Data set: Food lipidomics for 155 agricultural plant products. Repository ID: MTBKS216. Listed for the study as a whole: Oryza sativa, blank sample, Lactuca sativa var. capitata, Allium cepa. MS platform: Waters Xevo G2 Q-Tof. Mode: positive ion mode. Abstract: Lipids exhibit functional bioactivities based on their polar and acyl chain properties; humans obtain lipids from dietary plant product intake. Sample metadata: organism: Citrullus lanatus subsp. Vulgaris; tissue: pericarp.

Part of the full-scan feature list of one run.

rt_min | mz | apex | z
10.94 | 128.108 | 1.2e3 | -
10.95 | 171.146 | 7.3e2 | -
10.95 | 894.554 | 3.1e2 | -
10.95 | 1044.924 | 7.2e2 | -
10.95 | 392.285 | 4.9e2 | -
10.95 | 690.499 | 3.4e2 | -
10.96 | 190.956 | 1.2e3 | -
10.96 | 1044.948 | 6.8e2 | 1
10.96 | 301.219 | 5.4e2 | -
10.96 | 926.896 | 5.7e2 | -
10.96 | 969.939 | 4.3e2 | -
10.97 | 129.103 | 7.9e2 | -
10.97 | 694.744 | 4.1e2 | -
10.97 | 1044.967 | 6.6e2 | -
10.98 | 171.153 | 5.3e2 | -
10.98 | 199.172 | 5.1e2 | -
10.98 | 914.851 | 3.6e2 | -
10.98 | 188.957 | 9.1e2 | -
10.98 | 114.090 | 4.1e2 | -
10.98 | 977.912 | 3.6e2 | -
10.98 | 951.908 | 3.6e2 | -
10.99 | 955.911 | 4.4e2 | -
10.99 | 156.139 | 4.2e2 | -
10.99 | 392.278 | 4.6e2 | -
10.99 | 207.163 | 3.6e2 | -
11.00 | 158.152 | 5.2e2 | -
11.00 | 871.567 | 3.7e2 | -
11.00 | 926.891 | 4.4e2 | -
11.01 | 151.122 | 6.6e2 | -
11.01 | 139.125 | 5.2e2 | -
11.01 | 926.870 | 3.3e2 | -
11.02 | 156.135 | 4.8e2 | -
11.02 | 739.733 | 4.2e2 | -
11.02 | 427.381 | 4.2e2 | -
11.02 | 779.732 | 3.9e2 | -
11.03 | 1459.375 | 3.5e2 | -
11.03 | 301.213 | 5.8e2 | -
11.04 | 781.758 | 4.1e2 | -
11.04 | 914.884 | 3.9e2 | -
11.04 | 137.107 | 3.6e2 | -
11.05 | 155.113 | 4.8e2 | -
11.05 | 915.889 | 4.1e2 | -
11.05 | 170.154 | 3.4e2 | -
11.06 | 905.891 | 4.9e2 | -
11.06 | 188.959 | 1.1e3 | -
11.06 | 338.341 | 5.6e2 | -
11.06 | 871.575 | 4.9e2 | -
11.06 | 167.035 | 4.2e2 | -
11.07 | 738.715 | 8.2e2 | -
11.07 | 151.123 | 7.2e2 | -
11.07 | 305.256 | 3.2e2 | -
11.07 | 234.051 | 3.2e2 | -
11.08 | 780.752 | 8.1e2 | -
11.08 | 847.847 | 8.3e2 | -
11.08 | 125.108 | 6.4e2 | -
11.08 | 158.157 | 3.7e2 | -
11.09 | 279.158 | 6.5e2 | -
11.09 | 427.363 | 5.6e2 | -
11.09 | 847.866 | 5.1e2 | -
11.09 | 826.771 | 3.2e2 | -
11.10 | 392.284 | 9.8e2 | -
11.10 | 199.171 | 5.1e2 | -
11.10 | 892.914 | 3.6e2 | -
11.10 | 740.729 | 3.4e2 | -
11.10 | 251.189 | 3.2e2 | -
11.10 | 167.031 | 3.3e2 | -
11.10 | 146.119 | 3.2e2 | -
11.11 | 905.897 | 7.7e2 | -
11.11 | 848.835 | 4.6e2 | -
11.11 | 450.353 | 4.2e2 | -
11.11 | 183.148 | 1.3e3 | 1
11.11 | 155.118 | 7.1e2 | -
11.11 | 907.921 | 7.1e2 | -
11.11 | 906.925 | 6.4e2 | -
11.11 | 137.107 | 5.8e2 | -
11.11 | 866.879 | 4.9e2 | -
11.12 | 207.163 | 5.1e2 | -
11.12 | 114.090 | 4.3e2 | -
11.12 | 436.337 | 3.5e2 | -
11.12 | 890.882 | 9.7e2 | -
11.13 | 780.749 | 9.2e2 | -
11.13 | 906.888 | 6.7e2 | -
11.13 | 199.164 | 3.8e2 | -
11.13 | 847.846 | 1.1e3 | -
11.13 | 906.902 | 8.8e2 | -
11.13 | 338.345 | 3.9e2 | -
11.14 | 891.878 | 6.9e2 | -
11.14 | 739.704 | 3.3e2 | -
11.14 | 129.106 | 4.9e2 | -
11.14 | 427.380 | 6.6e2 | -
11.14 | 392.296 | 4.8e2 | -
11.15 | 892.895 | 7.8e2 | -
11.15 | 155.115 | 5.0e2 | -
11.15 | 891.900 | 4.8e2 | -
11.15 | 890.894 | 4.3e2 | -
11.16 | 171.149 | 6.4e2 | -
11.16 | 172.171 | 4.6e2 | -
11.16 | 165.138 | 3.7e2 | -
11.16 | 188.960 | 9.3e2 | -
11.17 | 905.908 | 6.3e2 | -
11.17 | 111.091 | 5.1e2 | -
11.17 | 871.551 | 3.2e2 | -
11.18 | 864.863 | 9.6e2 | 1
11.18 | 199.168 | 4.0e2 | -
11.18 | 428.384 | 4.6e2 | -
11.18 | 906.913 | 4.0e2 | -
11.18 | 171.133 | 4.0e2 | -
11.18 | 847.828 | 3.9e2 | -
11.18 | 241.206 | 3.5e2 | -
11.19 | 147.929 | 9.0e2 | -
11.19 | 167.035 | 5.5e2 | -
11.19 | 129.103 | 5.0e2 | -
11.19 | 907.918 | 4.0e2 | -
11.19 | 111.094 | 3.3e2 | -
11.20 | 964.935 | 4.2e2 | -
11.20 | 237.186 | 3.6e2 | -
11.20 | 893.537 | 3.6e2 | -
11.21 | 151.124 | 7.1e2 | -
11.21 | 392.284 | 6.8e2 | -
11.21 | 183.154 | 3.8e2 | -
11.22 | 940.886 | 7.8e2 | -
11.22 | 111.091 | 3.8e2 | -
11.22 | 114.092 | 5.1e2 | -
11.22 | 207.160 | 5.1e2 | -
11.22 | 279.159 | 4.3e2 | -
11.23 | 142.122 | 6.6e2 | -
11.23 | 129.111 | 4.6e2 | -
11.23 | 427.368 | 3.4e2 | -
11.24 | 941.907 | 1.1e3 | -
11.25 | 688.475 | 4.4e2 | -
11.25 | 981.943 | 3.7e2 | -
11.25 | 449.335 | 7.1e2 | -
11.25 | 198.160 | 4.1e2 | -
11.26 | 982.944 | 9.7e2 | -
11.26 | 149.022 | 7.2e2 | -
11.26 | 156.136 | 5.4e2 | -
11.26 | 427.379 | 6.1e2 | -
11.27 | 142.119 | 5.8e2 | -
11.27 | 151.118 | 6.4e2 | -
11.27 | 982.931 | 1.0e3 | 1
11.27 | 170.150 | 3.9e2 | -
11.28 | 190.961 | 8.2e2 | -
11.28 | 716.515 | 6.0e2 | -
11.28 | 872.576 | 4.2e2 | -
11.28 | 940.906 | 1.3e3 | -
11.28 | 392.301 | 3.3e2 | -
11.29 | 301.214 | 4.2e2 | -
11.29 | 132.103 | 3.8e2 | -
11.30 | 158.153 | 5.2e2 | -
11.30 | 199.167 | 3.3e2 | -
11.30 | 139.122 | 8.9e2 | -
11.30 | 916.909 | 3.4e2 | -
11.33 | 149.024 | 7.4e2 | -
11.33 | 982.948 | 5.3e2 | -
11.33 | 251.192 | 4.3e2 | -
11.33 | 142.123 | 8.0e2 | -
11.33 | 279.160 | 7.3e2 | -
11.33 | 1048.935 | 5.8e2 | -
11.33 | 129.102 | 5.4e2 | -
11.34 | 170.157 | 4.4e2 | -
11.34 | 1007.909 | 1.1e3 | -
11.34 | 125.105 | 4.6e2 | -
11.34 | 251.180 | 3.9e2 | -
11.36 | 392.292 | 4.9e2 | -
11.36 | 1049.966 | 3.2e2 | -
11.36 | 450.357 | 6.0e2 | -
11.36 | 1049.928 | 5.6e2 | -
11.36 | 155.120 | 4.9e2 | -
11.36 | 139.116 | 4.9e2 | -
11.37 | 167.033 | 4.6e2 | -
11.37 | 199.170 | 5.6e2 | -
11.37 | 427.377 | 5.5e2 | -
11.38 | 171.149 | 5.7e2 | -
11.38 | 253.173 | 4.2e2 | -
11.38 | 207.161 | 3.2e2 | -
11.39 | 167.035 | 6.0e2 | -
11.39 | 1008.909 | 3.8e2 | -
11.40 | 338.346 | 4.0e2 | -
11.40 | 188.957 | 1.2e3 | -
11.40 | 149.025 | 8.8e2 | -
11.40 | 183.149 | 7.8e2 | -
11.40 | 1047.928 | 5.8e2 | -
11.40 | 301.212 | 4.1e2 | -
11.41 | 149.022 | 1.0e3 | -
11.41 | 207.156 | 5.0e2 | -
11.41 | 137.105 | 3.7e2 | -
11.42 | 279.166 | 4.2e2 | -
11.42 | 1048.936 | 3.7e2 | 1
11.43 | 392.289 | 7.3e2 | -
11.43 | 878.881 | 4.0e2 | -
11.44 | 301.216 | 6.4e2 | -
11.44 | 170.153 | 4.3e2 | -
11.44 | 251.182 | 3.2e2 | -
11.45 | 338.337 | 3.9e2 | -
11.45 | 879.896 | 3.7e2 | -
11.46 | 149.026 | 7.1e2 | -
11.47 | 183.146 | 8.1e2 | -
11.48 | 436.342 | 4.0e2 | -
11.48 | 190.957 | 1.2e3 | -
11.48 | 114.090 | 5.0e2 | -
